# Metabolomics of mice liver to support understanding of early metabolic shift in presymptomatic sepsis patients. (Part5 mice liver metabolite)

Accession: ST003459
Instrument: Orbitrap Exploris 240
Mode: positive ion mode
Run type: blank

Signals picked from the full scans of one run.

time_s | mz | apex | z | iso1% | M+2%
803 | 700.427 | 5.3e4 | - | - | -
803 | 184.144 | 4.6e4 | - | - | -
804 | 257.247 | 7.7e4 | - | - | -
804 | 237.221 | 5.1e4 | - | - | -
804 | 380.301 | 5.1e4 | - | - | -
804 | 207.174 | 4.7e4 | - | - | -
805 | 496.421 | 2.8e5 | - | - | -
805 | 127.075 | 7.2e4 | - | - | -
805 | 365.303 | 6.7e4 | - | - | -
805 | 200.165 | 6.2e4 | - | - | -
805 | 595.371 | 5.6e4 | - | - | -
805 | 337.932 | 6.4e4 | - | - | -
805 | 154.123 | 6.3e4 | - | - | -
805 | 332.289 | 5.4e4 | - | - | -
806 | 452.395 | 2.3e5 | - | - | -
806 | 206.988 | 6.0e4 | - | - | -
806 | 195.101 | 5.4e4 | - | - | -
806 | 158.118 | 5.1e4 | - | - | -
807 | 380.337 | 7.4e4 | - | - | -
807 | 600.698 | 6.8e4 | - | - | -
807 | 512.415 | 6.1e4 | - | - | -
807 | 297.242 | 6.1e4 | - | - | -
807 | 528.768 | 5.6e4 | - | - | -
807 | 499.765 | 5.4e4 | - | - | -
807 | 225.110 | 5.2e4 | - | - | -
807 | 146.118 | 5.1e4 | - | - | -
807 | 619.527 | 7.8e4 | - | - | -
807 | 199.133 | 7.8e4 | - | - | -
807 | 521.829 | 7.5e4 | - | - | -
808 | 408.368 | 1.1e5 | - | - | -
808 | 253.946 | 8.4e4 | - | - | -
808 | 453.398 | 7.4e4 | - | - | -
808 | 483.816 | 6.7e4 | - | - | -
808 | 684.203 | 6.7e4 | - | - | -
808 | 187.096 | 6.5e4 | - | - | -
808 | 148.977 | 5.9e4 | - | - | -
809 | 491.309 | 8.2e4 | - | - | -
809 | 477.301 | 7.9e4 | - | - | -
809 | 187.133 | 6.9e4 | - | - | -
809 | 106.086 | 6.5e4 | - | - | -
809 | 532.710 | 5.2e4 | - | - | -
809 | 315.253 | 7.6e4 | - | - | -
809 | 448.350 | 7.3e4 | - | - | -
809 | 233.175 | 5.3e4 | - | - | -
810 | 472.780 | 7.9e4 | - | - | -
810 | 522.597 | 6.1e4 | - | - | -
810 | 268.227 | 5.5e4 | - | - | -
810 | 267.268 | 5.1e4 | - | - | -
811 | 568.442 | 1.2e5 | - | - | -
811 | 601.374 | 7.6e4 | - | - | -
811 | 114.066 | 7.4e4 | - | - | -
811 | 624.236 | 7.3e4 | - | - | -
811 | 394.352 | 6.9e4 | - | - | -
811 | 760.464 | 6.6e4 | - | - | -
811 | 229.143 | 6.5e4 | - | - | -
811 | 197.117 | 6.2e4 | - | - | -
811 | 225.185 | 6.2e4 | - | - | -
811 | 427.391 | 2.1e5 | - | - | -
811 | 361.222 | 6.4e4 | - | - | -
811 | 97.101 | 6.3e4 | - | - | -
811 | 653.407 | 6.3e4 | - | - | -
811 | 311.294 | 6.1e4 | - | - | -
811 | 245.051 | 5.7e4 | - | - | -
812 | 163.075 | 8.9e4 | - | - | -
812 | 446.801 | 5.6e4 | - | - | -
813 | 557.348 | 9.4e4 | - | - | -
813 | 184.133 | 6.5e4 | - | - | -
813 | 684.203 | 6.1e4 | - | - | -
813 | 304.905 | 5.5e4 | - | - | -
813 | 133.959 | 5.5e4 | - | - | -
813 | 303.289 | 1.4e5 | - | - | -
813 | 272.258 | 8.8e4 | - | - | -
813 | 469.295 | 6.4e4 | - | - | -
813 | 812.615 | 6.3e4 | - | - | -
813 | 172.170 | 5.2e4 | - | - | -
813 | 528.768 | 5.2e4 | - | - | -
814 | 608.385 | 8.5e4 | - | - | -
814 | 111.080 | 7.7e4 | - | - | -
814 | 365.303 | 7.2e4 | - | - | -
814 | 142.123 | 6.9e4 | - | - | -
814 | 320.920 | 6.6e4 | - | - | -
814 | 518.813 | 6.5e4 | - | - | -
814 | 269.174 | 5.1e4 | - | - | -
815 | 760.579 | 7.7e4 | - | - | -
815 | 573.359 | 7.2e4 | - | - | -
815 | 285.206 | 5.6e4 | - | - | -
815 | 246.243 | 5.2e4 | - | - | -
815 | 524.415 | 1.1e5 | - | - | -
815 | 565.855 | 8.3e4 | - | - | -
815 | 489.315 | 6.3e4 | - | - | -
815 | 221.154 | 5.2e4 | - | - | -
815 | 397.272 | 5.0e4 | - | - | -
816 | 313.310 | 6.6e4 | - | - | -
816 | 522.753 | 4.8e4 | - | - | -
817 | 481.890 | 7.4e4 | - | - | -
817 | 348.311 | 6.6e4 | - | - | -
817 | 549.507 | 6.0e4 | - | - | -
817 | 471.796 | 9.9e4 | - | - | -
817 | 481.817 | 9.3e4 | - | - | -
817 | 431.777 | 8.3e4 | - | - | -
817 | 503.799 | 8.0e4 | - | - | -
817 | 279.232 | 7.5e4 | - | - | -
817 | 702.214 | 5.1e4 | - | - | -
817 | 125.107 | 4.9e4 | - | - | -
818 | 70.073 | 7.4e4 | - | - | -
818 | 207.159 | 7.2e4 | - | - | -
818 | 85.101 | 7.1e4 | - | - | -
818 | 347.125 | 6.8e4 | - | - | -
818 | 304.941 | 6.2e4 | - | - | -
819 | 139.075 | 8.0e4 | - | - | -
819 | 716.552 | 7.5e4 | - | - | -
819 | 193.159 | 6.5e4 | - | - | -
819 | 244.227 | 6.1e4 | - | - | -
819 | 483.816 | 5.3e4 | - | - | -
819 | 181.987 | 8.2e4 | - | - | -
819 | 125.032 | 7.1e4 | - | - | -
819 | 446.801 | 6.4e4 | - | - | -
820 | 716.436 | 5.9e4 | - | - | -
820 | 141.001 | 5.5e4 | - | - | -
821 | 193.122 | 8.1e4 | - | - | -
821 | 551.345 | 6.9e4 | - | - | -
821 | 187.096 | 6.1e4 | - | - | -
821 | 168.102 | 5.7e4 | - | - | -
821 | 469.329 | 6.2e4 | - | - | -
822 | 480.390 | 9.9e4 | - | - | -
822 | 67.054 | 5.1e4 | - | - | -
822 | 190.988 | 7.8e4 | - | - | -
822 | 148.977 | 7.3e4 | - | - | -
822 | 684.203 | 7.2e4 | - | - | -
823 | 672.526 | 1.1e5 | - | - | -
823 | 812.614 | 8.7e4 | - | - | -
823 | 270.279 | 7.0e4 | - | - | -
823 | 522.597 | 6.0e4 | - | - | -
823 | 612.468 | 5.2e4 | - | - | -
824 | 366.373 | 2.4e5 | 1 | 33 | -
824 | 136.990 | 8.7e4 | - | - | -
824 | 84.044 | 8.4e4 | - | - | -
824 | 123.055 | 6.3e4 | - | - | -
824 | 337.932 | 6.2e4 | - | - | -
824 | 608.385 | 5.7e4 | - | - | -
824 | 672.411 | 5.7e4 | - | - | -
824 | 326.147 | 7.2e4 | - | - | -
824 | 512.416 | 6.9e4 | - | - | -
825 | 199.133 | 6.5e4 | - | - | -
825 | 148.097 | 6.3e4 | - | - | -
825 | 125.032 | 6.1e4 | - | - | -
825 | 617.384 | 5.9e4 | - | - | -
825 | 267.268 | 5.2e4 | - | - | -
825 | 311.295 | 5.1e4 | - | - | -
825 | 246.243 | 4.9e4 | - | - | -
826 | 249.206 | 7.3e4 | - | - | -
826 | 113.096 | 7.3e4 | - | - | -
826 | 319.284 | 6.8e4 | - | - | -
826 | 215.126 | 5.7e4 | - | - | -
826 | 144.102 | 5.7e4 | - | - | -
826 | 357.300 | 5.5e4 | - | - | -
826 | 174.992 | 4.9e4 | - | - | -
826 | 628.499 | 1.7e5 | 1 | 42 | -
826 | 350.326 | 5.5e4 | - | - | -
827 | 265.253 | 7.4e4 | - | - | -
827 | 528.768 | 7.1e4 | - | - | -
828 | 269.211 | 8.6e4 | - | - | -
828 | 379.282 | 6.9e4 | - | - | -
828 | 481.891 | 6.7e4 | - | - | -
828 | 135.102 | 6.5e4 | - | - | -
828 | 691.350 | 6.4e4 | - | - | -
828 | 233.175 | 5.4e4 | - | - | -
828 | 281.246 | 1.2e5 | - | - | -
828 | 150.112 | 6.5e4 | - | - | -
828 | 143.107 | 6.4e4 | - | - | -
828 | 135.969 | 5.8e4 | - | - | -
828 | 75.100 | 5.6e4 | - | - | -
829 | 255.158 | 8.2e4 | - | - | -
829 | 388.355 | 7.1e4 | - | - | -
829 | 184.133 | 6.6e4 | - | - | -
829 | 141.001 | 5.9e4 | - | - | -
830 | 568.442 | 9.2e4 | - | - | -
830 | 174.962 | 8.0e4 | - | - | -
830 | 804.490 | 6.4e4 | - | - | -
830 | 716.436 | 6.3e4 | - | - | -
830 | 196.126 | 5.9e4 | - | - | -
830 | 282.204 | 5.9e4 | - | - | -
830 | 584.473 | 2.3e5 | 1 | 33 | -
830 | 340.394 | 1.2e5 | - | - | -
830 | 119.086 | 7.4e4 | - | - | -
830 | 67.054 | 6.8e4 | - | - | -
830 | 285.206 | 6.5e4 | - | - | -
830 | 439.379 | 6.4e4 | - | - | -
830 | 615.455 | 5.3e4 | - | - | -
830 | 309.936 | 4.8e4 | - | - | -
831 | 148.977 | 6.7e4 | - | - | -
831 | 464.431 | 6.6e4 | - | - | -
831 | 380.337 | 5.9e4 | - | - | -
832 | 532.710 | 7.1e4 | - | - | -
832 | 600.697 | 6.7e4 | - | - | -
832 | 237.221 | 5.2e4 | - | - | -
832 | 469.295 | 7.2e4 | - | - | -
832 | 143.070 | 7.1e4 | - | - | -
832 | 192.008 | 6.7e4 | - | - | -
832 | 318.264 | 6.1e4 | - | - | -
